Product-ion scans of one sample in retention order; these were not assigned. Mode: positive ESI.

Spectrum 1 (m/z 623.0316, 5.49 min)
>50%: m/z 540.0032,623.0314
15-50%: m/z 393.9622,415.9657,455.9831,475.9887,477.9855,558.0145
<15%: m/z 125.9624,269.9229,287.9337,289.9294,290.9136,291.9249,309.9393,311.9333,329.9446,331.9427,333.9377,349.9529,351.9502,353.9468,395.9578,413.9688,457.9777,478.9819,541.0073,559.0175

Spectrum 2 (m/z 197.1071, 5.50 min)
>50%: m/z 98.0265,154.0477
15-50%: m/z 70.0263,124.0821,141.1119,153.0420,169.1095,197.1081
<15%: m/z 72.0430,91.0189,100.0430,125.0847,155.0554

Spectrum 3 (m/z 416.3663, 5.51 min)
>50%: m/z 297.2662
15-50%: m/z 283.2491,298.2691
<15%: m/z 109.0694,119.0557,284.2552,299.2768,416.3691

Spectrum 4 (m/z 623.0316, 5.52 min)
>50%: m/z 540.0035,623.0314
15-50%: m/z 393.9622,415.9650,455.9835,475.9886,477.9851,558.0152
<15%: m/z 269.9216,287.9351,289.9296,290.9138,291.9258,329.9476,331.9431,333.9390,351.9507,352.9346,353.9476,373.9578,395.9579,413.9700,457.9782,478.9822,541.0059,559.0179

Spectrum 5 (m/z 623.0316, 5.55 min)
>50%: m/z 540.0037,623.0321
15-50%: m/z 393.9632,413.9708,415.9665,455.9819,475.9889,477.9846,558.0148
<15%: m/z 125.9616,269.9217,287.9345,289.9294,290.9139,311.9356,329.9476,331.9429,333.9390,351.9507,373.9559,457.9770,541.0064

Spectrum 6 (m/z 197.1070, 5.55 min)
>50%: m/z 98.0261,154.0475
15-50%: m/z 70.0264,72.0431,124.0830,141.1105,153.0409,169.1097,197.1070
<15%: m/z 126.0465,152.0846

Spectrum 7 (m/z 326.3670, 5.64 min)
>50%: m/z 326.3665
15-50%: m/z 186.1997
<15%: m/z 76.9677,130.9703,184.1817,187.2029,311.1360

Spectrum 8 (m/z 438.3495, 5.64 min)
>50%: m/z 132.0733,438.3495
<15%: m/z 70.0258,114.0595,133.0765,183.1267,211.1235,229.1351,323.2831,326.1946,395.1558,398.2382

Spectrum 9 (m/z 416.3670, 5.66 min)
>50%: m/z 132.0734,311.2824
15-50%: m/z 312.2856,416.3660
<15%: m/z 88.0395,114.0602,133.0769,150.0858

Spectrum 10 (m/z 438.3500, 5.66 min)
>50%: m/z 132.0735,438.3489
<15%: m/z 86.0601,114.0598,133.0755,183.1280,185.0490,309.2652,326.1977,340.3058,379.2752,395.1502,396.1548,398.2386

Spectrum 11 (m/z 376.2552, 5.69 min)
>50%: m/z 119.0550,145.0741
15-50%: m/z 117.0389,131.0571,146.0775,159.0913
<15%: m/z 86.0245,118.0421,120.0591,157.0743,160.0955,171.0900,185.1106,376.2556

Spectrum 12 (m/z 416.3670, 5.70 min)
>50%: m/z 132.0732,311.2828
15-50%: m/z 312.2852,416.3674
<15%: m/z 88.0405,114.0613,133.0769,150.0859,251.0314

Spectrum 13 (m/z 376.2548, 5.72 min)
>50%: m/z 119.0552,145.0743
15-50%: m/z 86.0243,117.0390,131.0571,159.0914
<15%: m/z 91.0204,98.0264,120.0617,129.0408,143.0573,146.0785,157.0759,160.0955,171.0891,185.1110,376.2558

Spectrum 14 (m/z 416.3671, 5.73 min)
>50%: m/z 132.0730,311.2823
15-50%: m/z 312.2850,416.3646
<15%: m/z 88.0406,114.0605,150.0850

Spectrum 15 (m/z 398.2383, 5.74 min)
>50%: m/z 398.2375
<15%: m/z 217.0840,283.2492,311.2807,396.2241

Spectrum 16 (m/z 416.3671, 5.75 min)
>50%: m/z 132.0732,311.2824
15-50%: m/z 312.2858,416.3655
<15%: m/z 70.0253,88.0412,114.0604,133.0758,150.0886,313.2967

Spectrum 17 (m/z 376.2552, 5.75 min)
>50%: m/z 119.0553,145.0742
15-50%: m/z 86.0246,117.0390,146.0788,159.0916
<15%: m/z 91.0198,110.0382,112.0431,116.0322,120.0529,130.9742,131.0567,132.0601,133.0698,145.0383,157.0749,160.0941,171.0939,173.1098,174.1032,185.1099,190.0962,204.1546,376.2534

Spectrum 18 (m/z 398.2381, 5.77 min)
>50%: m/z 398.2369

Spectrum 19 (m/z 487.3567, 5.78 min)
>50%: m/z 487.3569
<15%: m/z 70.0262,115.0590,116.0391,229.1349,305.1482,485.1100,485.3178

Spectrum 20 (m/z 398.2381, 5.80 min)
>50%: m/z 398.2378
<15%: m/z 70.0270,119.0531,283.2528

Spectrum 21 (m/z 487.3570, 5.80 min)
>50%: m/z 487.3570
15-50%: m/z 485.1064
<15%: m/z 120.0511,136.0472,211.0601,229.1353,305.1527,485.3098

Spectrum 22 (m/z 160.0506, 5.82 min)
>50%: m/z 130.0363
15-50%: m/z 115.0239,143.0460,160.0504
<15%: m/z 116.0204,117.0252,131.0420,132.0532,142.0378

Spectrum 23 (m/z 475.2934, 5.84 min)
>50%: m/z 251.0303,307.0973,363.1615
15-50%: m/z 364.1640
<15%: m/z 217.1151,229.1372,230.1356,252.0335,269.0402,308.1021,311.2855,365.1620

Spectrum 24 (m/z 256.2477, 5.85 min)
>50%: m/z 256.2478
15-50%: m/z 88.0410
<15%: m/z 93.0354,102.0580,229.0447

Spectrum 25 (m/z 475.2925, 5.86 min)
>50%: m/z 251.0307,307.0965,363.1631
15-50%: m/z 252.0342,364.1708
<15%: m/z 217.1114,229.1379,308.0983,309.0974,311.1742,325.1062

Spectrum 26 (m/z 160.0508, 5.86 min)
>50%: m/z 130.0368
15-50%: m/z 117.0265,131.0407,132.0516,143.0459,160.0520
<15%: m/z 103.0229,115.0232,116.0207,158.0353

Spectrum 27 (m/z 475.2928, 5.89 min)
>50%: m/z 251.0298,307.0957,363.1624
15-50%: m/z 308.0986,364.1634
<15%: m/z 70.0278,174.9917,217.1100,229.1387,252.0320,269.0442,311.1770,329.1866,419.2203,420.2256

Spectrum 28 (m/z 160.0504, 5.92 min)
>50%: m/z 130.0365
15-50%: m/z 117.0258,143.0468,160.0509
<15%: m/z 115.0232,118.0357,131.0397,132.0524,133.0556,142.0386,158.0342

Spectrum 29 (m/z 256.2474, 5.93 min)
>50%: m/z 256.2473
<15%: m/z 88.0412,93.0351,100.0420,102.0590,116.0743,149.1093,195.0884

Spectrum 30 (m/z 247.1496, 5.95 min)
>50%: m/z 124.0571
15-50%: m/z 120.0501,148.0593,154.0491
<15%: m/z 70.0262,98.0278,103.0203,153.0375,160.0464,165.0882,172.0874

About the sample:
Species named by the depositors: Skin microbe isolates
Instrument: impact HD
Medium: TSB
Extract: SPE HLB, 100% MeOH elution
Material: culture extract of skin isolate
Setting: human skin isolate
Study: Human Skin Microbiome Isolates
Keywords: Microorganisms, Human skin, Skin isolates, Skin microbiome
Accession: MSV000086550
